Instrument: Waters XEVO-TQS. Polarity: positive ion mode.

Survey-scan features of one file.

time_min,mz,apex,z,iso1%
7.98,533.751,2.1e7,-,-
7.98,489.779,2.1e7,-,-
7.98,149.592,1.8e7,-,-
7.98,534.327,1.8e7,-,-
7.98,622.398,1.7e7,-,-
7.98,622.526,1.2e7,-,-
7.98,797.900,1.2e7,-,-
7.98,622.590,1.2e7,-,-
7.98,666.561,1.1e7,-,-
7.98,534.583,1.0e7,-,-
7.98,797.644,9.4e6,-,-
7.98,534.711,7.9e6,-,-
7.98,710.661,7.7e6,-,-
7.98,651.968,7.0e6,-,-
8.03,534.135,2.3e7,-,-
8.03,709.957,1.7e7,-,-
8.03,710.277,1.6e7,-,-
8.03,709.829,1.5e7,-,-
8.03,710.213,1.5e7,-,-
8.03,446.192,1.4e7,-,-
8.03,754.312,1.2e7,-,-
8.03,239.711,8.1e6,-,-
8.03,387.691,7.2e6,-,-
8.03,628.350,7.0e6,-,-
8.09,117.589,1.3e7,-,-
8.09,628.414,9.6e6,-,-
8.09,606.396,8.0e6,-,-
8.09,579.066,7.7e6,-,-
8.09,564.025,7.2e6,-,-
8.14,149.912,2.7e7,-,-
8.14,117.717,1.9e7,-,-
8.14,118.293,1.9e7,-,-
8.14,446.064,1.5e7,-,-
8.14,540.343,1.2e7,-,-
8.14,533.495,1.2e7,-,-
8.14,540.407,9.6e6,-,-
8.14,540.151,8.7e6,-,-
8.14,608.061,7.3e6,-,-
8.14,358.185,7.0e6,-,-
8.19,578.170,2.1e7,-,-
8.19,754.184,1.3e7,-,-
8.19,754.120,1.3e7,-,-
8.19,490.483,1.1e7,-,-
8.19,518.198,9.6e6,-,-
8.19,605.948,9.3e6,-,-
8.19,540.087,9.1e6,-,-
8.19,750.536,8.9e6,-,-
8.19,518.261,8.9e6,-,-
8.19,583.995,8.5e6,-,-
8.19,623.038,8.4e6,-,-
8.19,623.102,7.5e6,-,-
8.19,564.153,7.4e6,-,-
8.19,652.032,7.2e6,-,-
8.19,120.918,7.2e6,-,-
8.25,666.369,1.4e7,-,-
8.25,446.320,1.1e7,-,-
8.25,584.251,1.0e7,-,-
8.25,540.023,9.3e6,-,-
8.25,606.141,9.1e6,-,-
8.25,754.568,8.8e6,-,-
8.25,534.775,7.8e6,-,-
8.25,578.874,7.4e6,-,-
8.25,584.443,7.4e6,-,-
8.25,496.244,7.2e6,-,-
8.30,534.199,2.1e7,-,-
8.30,665.729,1.6e7,-,-
8.30,753.864,1.5e7,-,-
8.30,540.279,1.1e7,-,-
8.30,562.425,8.9e6,-,-
8.30,490.611,7.0e6,-,-
8.35,577.978,2.5e7,-,-
8.35,578.234,2.1e7,-,-
8.35,578.298,2.0e7,-,-
8.35,665.921,1.8e7,-,-
8.35,622.334,1.8e7,-,-
8.35,665.793,1.7e7,-,-
8.35,798.028,1.3e7,-,-
8.35,753.800,1.2e7,-,-
8.35,710.469,1.1e7,-,-
8.35,798.668,9.6e6,-,-
8.35,562.169,9.3e6,-,-
8.35,754.440,9.0e6,-,-
8.35,622.718,8.7e6,-,-
8.35,628.222,8.5e6,-,-
8.35,710.789,8.2e6,-,-
8.35,578.746,7.8e6,-,-
8.35,623.166,7.6e6,-,-
8.35,563.705,7.3e6,-,-
8.40,578.042,2.6e7,-,-
8.40,489.971,2.1e7,-,-
8.40,489.907,2.1e7,-,-
8.40,490.035,2.0e7,-,-
8.40,490.099,1.9e7,-,-
8.40,490.227,1.8e7,-,-
8.40,117.653,1.8e7,-,-
8.40,666.241,1.6e7,-,-
8.40,489.651,1.6e7,-,-
8.40,709.893,1.6e7,-,-
8.40,797.964,1.2e7,-,-
8.40,561.977,8.2e6,-,-
8.40,490.547,7.8e6,-,-
8.40,518.005,7.7e6,-,-
8.40,517.941,7.6e6,-,-
8.40,539.895,7.5e6,-,-
8.40,751.112,7.2e6,-,-
8.46,621.694,2.0e7,-,-
8.46,621.758,2.0e7,-,-
8.46,665.857,1.9e7,-,-
8.46,621.630,1.7e7,-,-
8.46,445.744,1.3e7,-,-
8.46,797.708,1.1e7,-,-
8.46,797.772,1.1e7,-,-
8.46,608.253,7.5e6,-,-
8.46,357.929,7.1e6,-,-
8.46,754.696,7.0e6,-,-
8.46,496.180,6.9e6,-,-
8.51,533.879,2.3e7,-,-
8.51,665.985,1.9e7,-,-
8.51,666.305,1.5e7,-,-
8.51,710.725,9.3e6,-,-
8.51,578.618,9.2e6,-,-
8.51,584.187,9.1e6,-,-
8.51,357.865,7.5e6,-,-
8.56,621.886,2.1e7,-,-
8.56,577.594,1.9e7,-,-
8.56,753.992,1.4e7,-,-
8.56,753.928,1.4e7,-,-
8.56,446.256,1.3e7,-,-
8.56,753.736,1.3e7,-,-
8.56,150.360,1.2e7,-,-
8.56,561.913,9.7e6,-,-
8.56,606.396,8.3e6,-,-
8.56,667.009,7.6e6,-,-
8.61,150.040,2.9e7,-,-
8.61,150.104,2.7e7,-,-
8.61,149.720,2.4e7,-,-
8.61,622.270,1.9e7,-,-
8.61,445.680,1.3e7,-,-
8.61,710.341,1.3e7,-,-
8.61,584.059,9.9e6,-,-
8.61,564.025,8.9e6,-,-
8.61,628.158,8.6e6,-,-
8.61,621.438,7.7e6,-,-
8.61,606.012,7.2e6,-,-
8.67,622.142,2.1e7,-,-
8.67,534.263,2.0e7,-,-
8.67,533.559,1.6e7,-,-
8.67,540.215,9.7e6,-,-
8.67,606.077,9.4e6,-,-
8.67,539.959,8.6e6,-,-
8.67,605.885,8.4e6,-,-
8.72,622.078,2.0e7,-,-
8.72,578.362,1.8e7,-,-
8.72,710.085,1.7e7,-,-
8.72,489.523,1.2e7,-,-
8.72,562.105,1.1e7,-,-
8.72,562.361,9.9e6,-,-
8.72,754.376,9.9e6,-,-
8.72,710.597,9.3e6,-,-
8.72,622.654,9.0e6,-,-
8.72,446.448,8.7e6,-,-
8.72,518.390,8.4e6,-,-
8.72,797.580,8.3e6,-,-
8.72,534.903,7.8e6,-,-
8.72,563.961,7.8e6,-,-
8.72,535.031,7.3e6,-,-
8.72,561.849,7.1e6,-,-
8.72,710.917,7.0e6,-,-
8.77,149.848,2.7e7,-,-
8.77,150.168,2.7e7,-,-
8.77,149.784,2.6e7,-,-
8.77,150.232,2.4e7,-,-
8.77,621.566,1.5e7,-,-
8.77,665.601,1.4e7,-,-
8.77,709.637,1.4e7,-,-
8.77,578.490,1.2e7,-,-
8.77,578.554,1.2e7,-,-
8.77,709.573,1.2e7,-,-
8.77,445.552,1.0e7,-,-
8.77,562.041,1.0e7,-,-
8.77,584.443,7.6e6,-,-
8.77,710.661,7.3e6,-,-
8.77,628.094,7.3e6,-,-
8.77,628.478,7.2e6,-,-
8.83,622.462,1.4e7,-,-
8.83,798.092,1.2e7,-,-
8.83,666.625,9.7e6,-,-
8.83,608.125,8.4e6,-,-
8.83,608.061,8.3e6,-,-
8.83,518.325,7.8e6,-,-
8.83,666.689,7.2e6,-,-
8.83,607.805,7.1e6,-,-
8.83,754.632,7.0e6,-,-
8.88,149.976,3.1e7,-,-
8.88,533.943,2.5e7,-,-
8.88,533.687,2.0e7,-,-
8.88,622.206,2.0e7,-,-
8.88,445.808,1.5e7,-,-
8.88,666.497,1.2e7,-,-
8.88,563.769,9.5e6,-,-
